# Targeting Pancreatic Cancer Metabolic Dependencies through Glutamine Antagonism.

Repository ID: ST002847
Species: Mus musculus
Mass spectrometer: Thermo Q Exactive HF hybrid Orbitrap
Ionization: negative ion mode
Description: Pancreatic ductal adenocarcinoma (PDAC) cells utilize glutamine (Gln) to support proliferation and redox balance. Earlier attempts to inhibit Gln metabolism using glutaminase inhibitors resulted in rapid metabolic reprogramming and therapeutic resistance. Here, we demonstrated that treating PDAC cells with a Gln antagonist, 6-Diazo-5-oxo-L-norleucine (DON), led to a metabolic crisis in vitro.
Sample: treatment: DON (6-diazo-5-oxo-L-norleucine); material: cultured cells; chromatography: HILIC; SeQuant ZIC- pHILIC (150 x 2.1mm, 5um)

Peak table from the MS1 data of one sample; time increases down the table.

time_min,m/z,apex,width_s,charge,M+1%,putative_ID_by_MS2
0.08,89.039,2.4e5,9,-,-,
0.12,281.248,4.2e7,5,1,19,
0.12,255.233,3.8e7,5,1,17,
0.12,283.264,1.8e7,5,1,16,
0.12,253.217,1.4e7,5,1,13,
0.12,227.201,6.6e6,5,1,11,
0.12,157.122,3.2e6,12,1,3,
0.12,80.964,3.2e6,4,-,-,
0.12,179.055,2.8e6,5,1,3,
0.12,303.232,2.6e6,5,1,13,
0.12,279.232,2.5e6,5,1,12,
0.12,111.019,2.3e6,6,-,-,
0.12,101.023,2.3e6,5,-,-,
0.12,93.000,2.3e6,12,-,-,
0.12,134.046,2.2e6,5,-,-,
0.12,114.055,1.9e6,5,-,-,
0.12,233.154,1.9e6,7,1,12,
0.12,88.039,1.9e6,5,-,-,
0.12,305.248,1.6e6,5,1,12,
0.12,87.044,1.3e6,7,-,-,
0.12,84.008,1.3e6,5,-,-,
0.12,85.028,1.3e6,5,-,-,
0.12,115.075,1.2e6,11,-,-,
0.12,309.279,1.1e6,5,1,17,
0.12,142.025,1.1e6,4,-,-,
0.12,98.023,1.0e6,9,-,-,
0.12,297.243,1.0e6,5,1,15,
0.12,112.050,1.0e6,5,-,-,
0.12,149.046,9.6e5,4,-,-,
0.12,241.216,9.2e5,5,1,10,
0.12,125.034,8.8e5,5,-,-,
0.12,143.070,8.6e5,5,-,-,
0.12,74.024,8.3e5,9,-,-,
0.12,128.034,8.2e5,11,-,-,
0.12,267.232,7.3e5,5,1,20,
0.12,171.102,6.8e5,5,1,6,
0.12,307.263,6.5e5,5,1,18,
0.12,269.212,6.5e5,5,-,-,
0.12,199.169,6.4e5,9,1,7,
0.12,102.055,6.3e5,5,-,-,
0.12,269.248,6.1e5,5,1,18,
0.12,73.028,5.7e5,9,-,-,
0.12,129.091,5.3e5,9,-,-,
0.12,161.045,5.0e5,5,-,-,
0.12,91.039,4.3e5,8,-,-,
0.12,225.185,4.0e5,5,-,-,
0.12,71.013,3.6e5,5,-,-,
0.12,124.039,3.3e5,5,-,-,
0.12,122.023,3.2e5,11,-,-,
0.12,94.028,3.1e5,4,-,-,
0.12,122.019,3.0e5,7,-,-,
0.12,96.968,3.0e5,7,-,-,
0.12,135.044,2.9e5,9,-,-,
0.12,127.050,2.8e5,5,-,-,
0.12,169.097,2.7e5,18,-,-,
0.12,136.039,2.6e5,7,-,-,
0.12,122.041,2.5e5,5,-,-,
0.12,295.227,2.4e5,5,-,-,
0.12,121.996,2.4e5,14,-,-,
0.12,89.039,2.4e5,5,-,-,
0.12,86.023,2.3e5,5,-,-,
0.12,131.034,2.3e5,5,-,-,
0.12,164.070,2.2e5,7,-,-,
0.12,110.023,2.1e5,9,-,-,
0.12,137.034,2.1e5,5,-,-,
0.12,146.024,2.0e5,12,-,-,
0.12,271.227,2.0e5,5,-,-,
0.12,110.035,2.0e5,5,-,-,
0.15,94.979,5.9e6,8,-,-,
0.15,114.901,6.1e5,7,-,-,
0.15,126.904,4.5e5,12,-,-,
0.15,127.014,2.8e5,9,-,-,
0.17,219.175,2.0e6,12,1,9,
0.17,215.009,3.6e5,8,-,-,
0.20,93.033,6.5e5,15,-,-,
0.20,165.040,4.3e5,10,-,-,
0.24,91.021,6.7e6,19,-,-,
0.26,74.990,5.5e5,19,-,-,
0.96,83.024,4.8e5,66,-,-,
0.96,82.040,2.1e5,38,-,-,
0.98,106.040,5.7e6,60,1,5,
0.98,107.035,2.3e6,53,1,2,
0.98,145.051,5.6e5,16,1,1,
0.98,91.029,3.9e5,16,1,3,
0.98,92.024,2.7e5,29,-,-,
0.98,133.051,2.5e5,9,-,-,
1.00,132.056,8.1e5,17,1,2,
1.00,121.051,4.3e5,14,-,-,
1.00,131.035,3.8e5,8,-,-,
1.00,120.055,2.9e5,8,-,-,
1.00,171.067,2.5e5,8,1,4,
1.00,130.040,2.1e5,8,-,-,
1.00,118.040,2.0e5,8,-,-,
1.09,131.035,3.0e5,8,-,-,
1.22,163.062,2.9e5,8,-,-,
1.38,131.035,3.1e5,5,-,-,
1.70,105.935,4.0e5,72,-,-,
1.81,135.970,3.2e5,111,-,-,
1.92,170.996,2.9e5,64,-,-,
1.92,172.957,2.8e5,67,-,-,
2.03,128.009,2.6e6,122,-,-,
2.03,76.969,3.5e5,122,-,-,
2.16,125.899,2.0e5,7,-,-,
2.18,123.901,5.5e5,37,-,-,
2.25,393.768,2.8e5,17,2,42,
2.25,463.264,2.1e5,13,2,59,
2.27,465.304,3.5e6,13,1,23,
2.27,773.532,1.6e6,14,1,40,
2.27,885.547,1.6e6,21,1,48,
2.27,887.562,1.0e6,25,1,44,PI 38:3; C47H85O13P [M-H]-
2.27,788.542,7.1e5,37,1,45,
2.27,747.516,6.2e5,17,1,47,
2.27,745.500,4.6e5,14,1,50,
2.27,859.531,4.0e5,21,1,46,
2.27,760.511,3.6e5,28,1,42,
2.27,819.516,3.5e5,14,1,52,
2.27,786.526,2.6e5,28,1,47,
2.27,857.516,2.2e5,21,1,58,
2.27,771.515,2.1e5,16,1,53,
2.31,485.282,3.1e6,12,1,21,
2.31,861.547,1.1e6,25,1,45,PI 36:2; C45H83O13P [M-H]-
2.31,114.935,1.0e6,34,-,-,
2.31,367.357,9.1e5,16,1,20,
2.31,883.531,6.4e5,17,1,50,
2.31,116.933,3.3e5,64,-,-,
2.34,223.028,2.0e6,13,1,2,
2.34,365.342,1.5e6,16,1,21,
2.34,313.078,7.4e5,13,-,-,
2.34,337.310,6.1e5,26,1,21,
2.34,534.487,5.7e5,21,1,33,
2.34,339.326,4.9e5,16,1,22,
2.34,149.008,2.4e5,15,-,-,
2.34,297.046,2.4e5,16,-,-,
2.34,240.058,2.2e5,13,-,-,
2.38,165.040,3.5e6,15,1,2,
2.38,239.059,2.2e6,15,1,3,
2.38,311.294,4.4e5,26,-,-,
2.38,283.176,3.4e5,10,-,-,
2.41,281.332,4.2e5,10,-,-,
2.45,415.342,1.3e6,27,1,19,
2.45,343.321,1.3e6,30,1,15,
2.45,536.503,8.6e5,31,1,35,
2.45,336.326,8.4e5,24,1,19,
2.45,820.569,5.4e5,180,1,47,
2.45,846.583,3.4e5,144,-,-,
2.45,333.279,3.4e5,26,-,-,
2.45,819.556,2.4e5,42,-,-,
2.48,309.279,4.7e6,26,1,15,
2.48,341.305,3.8e6,35,1,16,
2.48,307.264,2.0e6,24,1,16,
2.48,417.357,6.5e5,24,1,24,
2.48,325.183,5.3e5,27,-,-,
2.48,283.351,5.0e5,13,1,17,
2.48,792.537,4.5e5,56,1,47,
2.48,331.263,4.1e5,26,1,21,
2.48,644.596,3.2e5,44,1,53,
2.48,122.017,2.9e5,10,-,-,
2.48,339.199,2.7e5,28,1,15,
2.48,122.041,2.2e5,20,-,-,
2.48,335.295,2.0e5,22,1,25,
2.48,78.092,2.0e5,10,-,-,
2.52,283.264,3.3e7,28,1,19,
2.52,305.248,3.5e6,24,1,15,
2.52,389.326,2.8e6,30,-,-,
2.52,281.164,8.6e5,21,-,-,
2.52,327.232,6.7e5,22,1,24,
2.52,297.152,2.2e5,20,-,-,
2.52,355.284,2.2e5,29,1,28,
2.52,78.103,2.1e5,18,-,-,
2.52,78.104,2.1e5,27,-,-,
2.54,303.232,6.5e6,23,1,15,
2.54,255.307,1.2e6,13,1,14,
2.54,281.335,8.4e5,13,1,17,
2.54,818.552,3.8e5,50,-,-,
2.54,295.263,3.8e5,24,1,20,
2.54,329.248,3.7e5,26,1,26,
2.54,646.612,2.4e5,53,-,-,
2.54,301.216,2.3e5,24,1,32,
2.54,277.184,2.2e5,16,-,-,
2.54,78.103,2.2e5,14,-,-,
2.58,281.248,5.4e7,26,1,21,
2.58,374.244,4.3e6,24,1,16,
2.58,265.147,8.7e5,18,1,13,
2.58,267.232,8.2e5,23,1,20,
2.58,269.248,7.1e5,25,1,20,
2.58,311.168,5.3e5,22,1,21,
2.58,806.589,2.5e5,280,1,55,
2.58,121.996,2.4e5,11,-,-,
2.58,78.081,2.2e5,7,-,-,
2.60,255.232,7.8e7,24,1,17,
2.60,279.233,3.1e6,23,1,13,
2.60,390.329,4.5e5,32,-,-,
2.60,297.242,2.7e5,26,1,20,
2.60,722.510,2.2e5,47,1,43,
2.64,253.217,1.5e7,24,1,16,
2.64,315.290,5.1e6,37,1,14,
2.64,305.175,1.1e6,17,1,13,
2.64,255.304,1.1e6,12,1,19,
2.64,241.216,7.1e5,18,1,14,
2.64,281.332,6.8e5,10,1,25,
